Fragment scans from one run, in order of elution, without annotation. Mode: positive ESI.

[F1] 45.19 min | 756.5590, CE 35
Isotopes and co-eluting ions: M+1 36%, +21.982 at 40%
Peak	ProductMz	Height [%]
1	464.0652	4
2	478.2597	6
3	494.5270	7
4	499.4443	7
5	500.4634	8
6	615.4785	100
7	703.6533	4
8	738.4800	5
9	740.9523	5

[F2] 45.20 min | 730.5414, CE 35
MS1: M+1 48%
Peak	ProductMz	Height [%]
1	450.4725	12
2	468.1810	14
3	575.3039	11
4	589.3544	100
5	610.0560	4
6	668.3767	6

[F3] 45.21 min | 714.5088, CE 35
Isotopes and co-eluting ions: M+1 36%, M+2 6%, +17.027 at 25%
Peak	ProductMz	Height [%]
1	573.4114	100

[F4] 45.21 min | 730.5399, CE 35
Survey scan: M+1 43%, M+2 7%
Peak	ProductMz	Height [%]
1	278.1782	4
2	468.2994	10
3	502.5073	8
4	589.4906	100
5	688.3867	5
6	689.4336	6
7	712.3004	8

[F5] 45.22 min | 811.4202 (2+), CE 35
Peak	ProductMz	Height [%]
1	666.1638	13
2	680.1830	57
3	680.9636	22
4	722.7333	14
5	728.1072	7
6	736.7950	100
7	737.4875	39
8	788.5110	27
9	793.2933	5
10	793.9420	8
11	995.4882	5
12	1065.4648	7
13	1066.5457	7
14	1164.5813	9
15	1165.5409	22
16	1166.5054	8
17	1221.7434	7
18	1222.5535	7

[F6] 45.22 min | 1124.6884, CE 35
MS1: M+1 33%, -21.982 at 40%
Peak	ProductMz	Height [%]
1	995.5176	7
2	1065.7388	20
3	1066.6238	100
4	1067.6365	5
5	1096.6052	5
6	1106.5581	29

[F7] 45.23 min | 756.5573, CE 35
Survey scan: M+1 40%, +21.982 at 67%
Peak	ProductMz	Height [%]
1	485.0132	6
2	496.3514	18
3	499.3685	7
4	500.4841	17
5	518.4313	4
6	584.9770	8
7	615.4837	100
8	700.4116	7

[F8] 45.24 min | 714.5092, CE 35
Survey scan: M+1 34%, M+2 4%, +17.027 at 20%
Peak	ProductMz	Height [%]
1	573.4091	100

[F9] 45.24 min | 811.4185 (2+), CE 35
Peak	ProductMz	Height [%]
1	666.3261	15
2	679.8661	10
3	680.6324	50
4	723.0955	13
5	728.6257	4
6	736.4454	19
7	737.0523	100
8	788.5459	19
9	793.6790	9
10	1066.4653	7
11	1164.6467	8
12	1165.5676	16
13	1222.5543	7

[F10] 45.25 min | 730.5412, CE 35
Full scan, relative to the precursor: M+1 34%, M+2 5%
Peak	ProductMz	Height [%]
1	450.3925	7
2	468.3432	5
3	502.3762	6
4	589.4805	100
5	689.3921	5

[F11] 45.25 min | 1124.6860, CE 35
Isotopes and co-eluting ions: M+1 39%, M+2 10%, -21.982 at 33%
Peak	ProductMz	Height [%]
1	995.6128	8
2	1065.7551	18
3	1066.6177	100
4	1106.5756	28

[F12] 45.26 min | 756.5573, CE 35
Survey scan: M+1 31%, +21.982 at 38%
Peak	ProductMz	Height [%]
1	361.2699	5
2	478.4932	14
3	479.4551	4
4	496.3148	19
5	499.9810	20
6	518.3181	6
7	615.4641	100
8	616.6375	7
9	681.9853	9
10	710.4040	4

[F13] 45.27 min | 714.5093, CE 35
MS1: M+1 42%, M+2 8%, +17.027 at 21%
Peak	ProductMz	Height [%]
1	573.3926	100

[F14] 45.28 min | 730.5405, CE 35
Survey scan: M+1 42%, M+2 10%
Peak	ProductMz	Height [%]
1	502.4661	4
2	566.4574	6
3	589.5298	100
4	689.4554	7
5	710.9575	5

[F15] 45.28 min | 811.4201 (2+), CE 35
Peak	ProductMz	Height [%]
1	665.9830	6
2	666.6124	10
3	680.2557	48
4	680.9909	17
5	722.7527	14
6	728.0926	8
7	736.7596	100
8	737.4523	30
9	788.2535	15
10	789.0373	7
11	793.7119	10
12	995.4062	4
13	1065.5311	4
14	1066.4922	7
15	1164.6648	10
16	1165.5396	16
17	1166.5317	6
18	1222.6321	7

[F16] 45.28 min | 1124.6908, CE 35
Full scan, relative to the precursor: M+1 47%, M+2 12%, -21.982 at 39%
Peak	ProductMz	Height [%]
1	995.5720	8
2	1065.7947	22
3	1066.6448	100
4	1067.6316	4
5	1106.5986	26

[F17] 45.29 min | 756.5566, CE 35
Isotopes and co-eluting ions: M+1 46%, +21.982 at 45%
Peak	ProductMz	Height [%]
1	478.3321	8
2	496.5197	10
3	499.2694	9
4	500.3704	14
5	501.4982	5
6	502.3477	6
7	573.4205	6
8	615.4464	100
9	627.9866	6
10	642.4904	5
11	733.4516	5
12	737.7529	5
13	739.4080	4

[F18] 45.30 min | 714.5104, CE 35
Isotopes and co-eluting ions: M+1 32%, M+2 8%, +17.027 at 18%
Peak	ProductMz	Height [%]
1	573.3500	100

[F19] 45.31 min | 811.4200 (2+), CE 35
Peak	ProductMz	Height [%]
1	665.8949	4
2	666.6440	12
3	680.3126	46
4	681.0724	10
5	722.8669	12
6	727.9156	5
7	736.7560	100
8	737.4913	26
9	788.4803	20
10	794.0197	9
11	802.1910	4
12	1066.4814	5
13	1164.6801	8
14	1165.5208	13
15	1166.3785	5
16	1222.4965	9

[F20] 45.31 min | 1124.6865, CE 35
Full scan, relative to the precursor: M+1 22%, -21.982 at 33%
Peak	ProductMz	Height [%]
1	995.5730	8
2	1065.6160	56
3	1066.6042	100
4	1105.6318	12
5	1106.6208	25

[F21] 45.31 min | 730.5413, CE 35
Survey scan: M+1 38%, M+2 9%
Peak	ProductMz	Height [%]
1	450.2990	4
2	468.2994	7
3	502.3577	12
4	554.0364	8
5	568.3423	5
6	589.4008	100

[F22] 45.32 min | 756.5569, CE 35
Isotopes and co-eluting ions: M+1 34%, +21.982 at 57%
Peak	ProductMz	Height [%]
1	478.3484	5
2	496.4484	9
3	499.5589	7
4	500.2798	21
5	502.4740	4
6	503.4968	4
7	518.3091	5
8	595.4453	6
9	615.5602	100
10	627.6779	8
11	667.9379	4
12	715.1544	4

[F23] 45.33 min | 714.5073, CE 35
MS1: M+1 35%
Peak	ProductMz	Height [%]
1	573.4598	100

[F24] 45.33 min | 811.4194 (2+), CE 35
Peak	ProductMz	Height [%]
1	666.1526	11
2	680.2462	43
3	680.9310	11
4	722.9946	10
5	728.2962	5
6	736.9333	100
7	737.9362	4
8	788.4710	21
9	793.3177	5
10	793.9857	6
11	1065.4359	4
12	1066.4310	5
13	1164.4094	7
14	1165.4833	14
15	1166.5208	4
16	1222.5188	8

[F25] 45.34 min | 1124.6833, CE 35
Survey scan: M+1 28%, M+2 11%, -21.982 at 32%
Peak	ProductMz	Height [%]
1	994.7052	4
2	995.6227	7
3	1038.6128	4
4	1065.7518	50
5	1066.6172	100
6	1105.6776	9
7	1106.6248	28

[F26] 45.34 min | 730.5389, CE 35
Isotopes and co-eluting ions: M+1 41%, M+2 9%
Peak	ProductMz	Height [%]
1	450.5170	9
2	468.4282	8
3	502.4422	13
4	575.4484	4
5	589.4544	100
6	689.7393	10

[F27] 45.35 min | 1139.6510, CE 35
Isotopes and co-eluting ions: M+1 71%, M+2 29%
Peak	ProductMz	Height [%]
1	1081.5530	100
2	1121.5571	36

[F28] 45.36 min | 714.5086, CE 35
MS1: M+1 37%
Peak	ProductMz	Height [%]
1	573.4661	100

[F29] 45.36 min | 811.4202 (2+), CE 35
Peak	ProductMz	Height [%]
1	666.1772	10
2	680.4067	49
3	723.1489	13
4	727.9289	5
5	736.3669	12
6	736.9858	100
7	737.9250	5
8	788.5253	19
9	793.3306	4
10	794.0408	6
11	802.2348	5
12	995.5630	4
13	1065.3501	4
14	1066.3754	7
15	1164.4944	9
16	1165.5458	19
17	1166.5005	5
18	1222.5227	7

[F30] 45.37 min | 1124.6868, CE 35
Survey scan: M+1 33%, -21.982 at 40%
Peak	ProductMz	Height [%]
1	995.5637	7
2	1065.7072	28
3	1066.6016	100
4	1106.0624	11
5	1106.7255	21

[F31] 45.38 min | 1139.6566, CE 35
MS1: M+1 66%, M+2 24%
Peak	ProductMz	Height [%]
1	1010.5544	4
2	1081.5056	100
3	1121.5674	39

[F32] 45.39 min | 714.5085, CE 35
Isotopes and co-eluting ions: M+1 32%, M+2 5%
Peak	ProductMz	Height [%]
1	573.4108	100

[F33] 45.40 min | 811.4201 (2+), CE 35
Peak	ProductMz	Height [%]
1	666.2978	11
2	680.2101	40
3	680.9214	17
4	722.7334	12
5	728.1805	6
6	736.3367	15
7	737.1216	100
8	788.3616	11
9	789.0656	5
10	793.6124	8
11	1066.4634	7
12	1164.4502	8
13	1165.4832	16
14	1166.4872	7
15	1222.5787	6

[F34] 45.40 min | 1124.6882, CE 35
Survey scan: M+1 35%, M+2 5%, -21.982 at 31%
Peak	ProductMz	Height [%]
1	995.5817	8
2	1065.8846	18
3	1066.6436	100
4	1106.4985	29

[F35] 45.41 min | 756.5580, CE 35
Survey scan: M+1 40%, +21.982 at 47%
Peak	ProductMz	Height [%]
1	441.1507	5
2	478.2808	5
3	496.3538	7
4	499.4735	13
5	500.4180	13
6	615.4866	100
7	691.5591	5
8	705.9868	6
9	719.3455	5
10	721.3657	7
11	740.7222	8

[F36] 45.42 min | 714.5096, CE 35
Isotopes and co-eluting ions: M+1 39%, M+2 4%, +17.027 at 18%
Peak	ProductMz	Height [%]
1	573.4300	100

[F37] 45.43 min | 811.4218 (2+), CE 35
Peak	ProductMz	Height [%]
1	666.1796	17
2	667.0195	5
3	680.2292	58
4	681.0030	21
5	722.7682	11
6	723.5257	6
7	728.1094	9
8	736.7993	100
9	737.5801	41
10	788.4606	26
11	793.5967	10
12	802.1108	6
13	1065.5045	5
14	1066.5371	8
15	1164.5869	7
16	1165.5824	20
17	1166.4828	6
18	1222.4551	10

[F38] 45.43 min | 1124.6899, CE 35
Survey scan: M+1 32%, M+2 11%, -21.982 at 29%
Peak	ProductMz	Height [%]
1	995.5961	7
2	1065.7122	19
3	1066.6323	100
4	1105.9044	4
5	1106.6448	23

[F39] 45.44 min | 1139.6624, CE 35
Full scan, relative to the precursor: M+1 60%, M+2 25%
Peak	ProductMz	Height [%]
1	1081.5654	100
2	1082.5496	5
3	1121.5636	38

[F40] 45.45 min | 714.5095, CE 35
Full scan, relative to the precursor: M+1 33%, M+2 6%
Peak	ProductMz	Height [%]
1	573.4169	100

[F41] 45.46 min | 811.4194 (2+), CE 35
Peak	ProductMz	Height [%]
1	666.3163	15
2	667.0160	4
3	680.2496	46
4	680.9904	15
5	723.0338	14
6	728.0067	6
7	736.8380	100
8	737.6261	25
9	788.5560	25
10	793.6172	10
11	1066.3983	9
12	1164.5437	10
13	1165.5524	18
14	1166.5681	5
15	1222.5291	5

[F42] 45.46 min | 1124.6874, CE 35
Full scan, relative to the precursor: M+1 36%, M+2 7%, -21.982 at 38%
Peak	ProductMz	Height [%]
1	995.5739	7
2	1065.5891	27
3	1066.5920	100
4	1105.6738	5
5	1106.6277	24

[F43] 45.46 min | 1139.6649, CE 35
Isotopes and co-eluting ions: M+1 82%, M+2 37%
Peak	ProductMz	Height [%]
1	1081.5316	100
2	1121.5426	38

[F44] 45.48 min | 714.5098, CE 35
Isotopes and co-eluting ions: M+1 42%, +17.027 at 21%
Peak	ProductMz	Height [%]
1	573.4295	100

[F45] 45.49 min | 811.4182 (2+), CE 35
Peak	ProductMz	Height [%]
1	666.5148	11
2	680.3569	44
3	723.0276	9
4	728.0712	5
5	736.9279	100
6	788.5052	15
7	793.7996	8
8	1066.4696	4
9	1164.5321	6
10	1165.5443	12
11	1166.5419	4
12	1222.6165	5

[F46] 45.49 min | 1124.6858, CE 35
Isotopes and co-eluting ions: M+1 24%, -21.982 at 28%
Peak	ProductMz	Height [%]
1	995.5186	8
2	1065.7085	20
3	1066.6049	100
4	1106.5103	29

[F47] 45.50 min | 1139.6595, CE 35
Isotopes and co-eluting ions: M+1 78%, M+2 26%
Peak	ProductMz	Height [%]
1	1010.5427	4
2	1081.5393	100
3	1121.5653	40

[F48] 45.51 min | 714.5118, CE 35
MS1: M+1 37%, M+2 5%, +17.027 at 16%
Peak	ProductMz	Height [%]
1	573.3798	100

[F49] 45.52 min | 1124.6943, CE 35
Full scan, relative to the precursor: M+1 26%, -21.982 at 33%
Peak	ProductMz	Height [%]
1	995.5718	8
2	1065.7429	17
3	1066.6371	100
4	1067.5957	4
5	1106.6224	27

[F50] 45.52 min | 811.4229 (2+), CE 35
Peak	ProductMz	Height [%]
1	666.3168	17
2	680.3669	51
3	681.4174	4
4	722.7872	14
5	723.4536	5
6	728.5195	4
7	736.8417	100
8	737.5286	28
9	788.5491	21
10	793.8929	5
11	995.4781	4
12	1066.5659	7
13	1164.5511	9
14	1165.5492	18
15	1166.4911	6
16	1222.5444	8

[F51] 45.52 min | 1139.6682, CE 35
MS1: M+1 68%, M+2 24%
Peak	ProductMz	Height [%]
1	1010.5282	5
2	1081.5364	100
3	1121.5803	39

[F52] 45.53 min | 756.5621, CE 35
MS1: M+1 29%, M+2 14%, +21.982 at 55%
Peak	ProductMz	Height [%]
1	496.4829	10
2	499.5694	10
3	500.4720	13
4	502.2380	4
5	559.3494	5
6	614.8612	8
7	615.4694	100
8	693.3092	6
9	747.4470	4

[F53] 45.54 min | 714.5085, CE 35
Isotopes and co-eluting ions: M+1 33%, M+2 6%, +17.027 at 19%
Peak	ProductMz	Height [%]
1	573.4299	100

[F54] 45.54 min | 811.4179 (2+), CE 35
Peak	ProductMz	Height [%]
1	666.3742	12
2	680.2330	38
3	681.0317	17
4	722.8295	12
5	727.8259	4
6	736.9531	100
7	738.0069	4
8	788.5057	20
9	793.6991	8
10	794.4247	5
11	802.1122	5
12	1065.5782	4
13	1066.4873	7
14	1164.4824	7
15	1165.4901	15
16	1166.5686	5
17	1222.4829	6

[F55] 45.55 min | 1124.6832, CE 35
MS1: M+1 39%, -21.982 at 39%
Peak	ProductMz	Height [%]
1	995.5850	7
2	1065.7549	24
3	1066.6040	100
4	1105.8608	6
5	1106.6362	25

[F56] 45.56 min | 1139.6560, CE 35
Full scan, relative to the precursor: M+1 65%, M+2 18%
Peak	ProductMz	Height [%]
1	1010.5016	5
2	1081.5449	100
3	1121.5818	41

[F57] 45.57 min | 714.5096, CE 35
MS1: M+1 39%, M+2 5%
Peak	ProductMz	Height [%]
1	573.3681	100

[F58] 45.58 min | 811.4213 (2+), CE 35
Peak	ProductMz	Height [%]
1	666.4003	17
2	679.8470	16
3	680.4993	38
4	722.9616	13
5	736.8593	100
6	737.5762	20
7	788.3083	15
8	788.9910	8
9	793.6327	6
10	1066.4136	5
11	1164.5447	6
12	1165.5232	15
13	1166.5745	5
14	1222.5095	8

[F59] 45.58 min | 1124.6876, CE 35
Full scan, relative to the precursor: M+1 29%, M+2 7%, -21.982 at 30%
Peak	ProductMz	Height [%]
1	995.6150	5
2	1066.5042	100
3	1106.5902	24

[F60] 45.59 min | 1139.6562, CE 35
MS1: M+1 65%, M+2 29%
Peak	ProductMz	Height [%]
1	1010.4919	5
2	1081.5735	100
3	1121.5807	40

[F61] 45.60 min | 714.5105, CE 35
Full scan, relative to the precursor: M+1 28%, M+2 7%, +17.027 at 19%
Peak	ProductMz	Height [%]
1	573.3942	100

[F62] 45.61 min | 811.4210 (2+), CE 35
Peak	ProductMz	Height [%]
1	666.2449	16
2	666.9340	4
3	680.3741	67
4	722.8432	15
5	728.2159	6
6	736.4778	32
7	737.0869	100
8	788.3253	18
9	788.9709	7
10	794.1329	7
11	802.0403	4
12	1066.4799	10
13	1164.4631	9
14	1165.5250	21
15	1166.5376	6
16	1222.5598	9

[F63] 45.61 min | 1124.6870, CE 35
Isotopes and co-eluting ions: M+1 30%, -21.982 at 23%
Peak	ProductMz	Height [%]
1	995.6742	8
2	1065.7568	36
3	1066.6223	100
4	1067.6085	4
5	1096.5823	4
6	1105.8917	11
7	1106.6697	25

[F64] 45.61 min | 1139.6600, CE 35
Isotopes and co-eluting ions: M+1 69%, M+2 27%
Peak	ProductMz	Height [%]
1	1010.5140	5
2	1081.5552	100
3	1121.5420	38

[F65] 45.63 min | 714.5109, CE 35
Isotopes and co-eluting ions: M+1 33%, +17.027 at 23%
Peak	ProductMz	Height [%]
1	573.4316	100

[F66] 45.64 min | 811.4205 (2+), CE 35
Peak	ProductMz	Height [%]
1	666.5862	16
2	680.2453	54
3	680.9827	13
4	722.7869	12
5	728.0688	6
6	736.7486	100
7	737.4689	32
8	788.4969	24
9	793.7612	11
10	1065.4772	4
11	1066.4863	6
12	1067.4076	4
13	1164.5570	8
14	1165.5308	21
15	1166.4540	5
16	1221.6359	5
17	1222.5740	8

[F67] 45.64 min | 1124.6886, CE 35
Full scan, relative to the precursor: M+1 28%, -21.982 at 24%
Peak	ProductMz	Height [%]
1	995.6034	7
2	1065.8256	22
3	1066.6569	100
4	1067.6299	5
5	1106.6204	29

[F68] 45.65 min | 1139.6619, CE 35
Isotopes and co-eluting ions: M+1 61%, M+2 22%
Peak	ProductMz	Height [%]
1	1010.5978	4
2	1081.5508	100
3	1082.5908	4
4	1121.5906	42

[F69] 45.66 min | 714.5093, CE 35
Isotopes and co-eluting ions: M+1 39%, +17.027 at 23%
Peak	ProductMz	Height [%]
1	573.4300	100

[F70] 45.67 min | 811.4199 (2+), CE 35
Peak	ProductMz	Height [%]
1	666.2099	13
2	680.1791	46
3	680.9562	17
4	722.7711	13
5	736.7847	100
6	737.5261	23
7	788.3804	16
8	789.1279	6
9	793.2586	5
10	794.0030	6
11	801.9791	4
12	1066.5452	7
13	1164.5009	9
14	1165.5583	18
15	1166.5348	6
16	1221.5736	4
17	1222.5569	7

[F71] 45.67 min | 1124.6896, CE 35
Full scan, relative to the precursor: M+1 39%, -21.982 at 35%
Peak	ProductMz	Height [%]
1	995.6099	7
2	1065.5978	40
3	1066.6160	100
4	1105.7274	10
5	1106.6528	23

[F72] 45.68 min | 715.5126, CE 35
Peak	ProductMz	Height [%]
1	573.7222	20
2	574.4558	100

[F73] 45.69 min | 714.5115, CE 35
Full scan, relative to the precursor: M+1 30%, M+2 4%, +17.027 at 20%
Peak	ProductMz	Height [%]
1	573.4008	100

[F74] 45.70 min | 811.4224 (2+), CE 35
Peak	ProductMz	Height [%]
1	666.3010	12
2	680.3788	46
3	722.8141	10
4	728.0906	5
5	736.9297	100
6	737.9416	4
7	788.5393	16
8	793.6557	9
9	1066.4464	6
10	1164.5446	6
11	1165.5522	15
12	1222.5341	7

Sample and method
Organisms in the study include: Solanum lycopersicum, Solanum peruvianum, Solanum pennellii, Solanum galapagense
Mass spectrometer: LTQ-FT (Thermo Fisher Scientific)
Run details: tissue: fruit; cultivar: LA0372; organism: Solanum peruvianum
Data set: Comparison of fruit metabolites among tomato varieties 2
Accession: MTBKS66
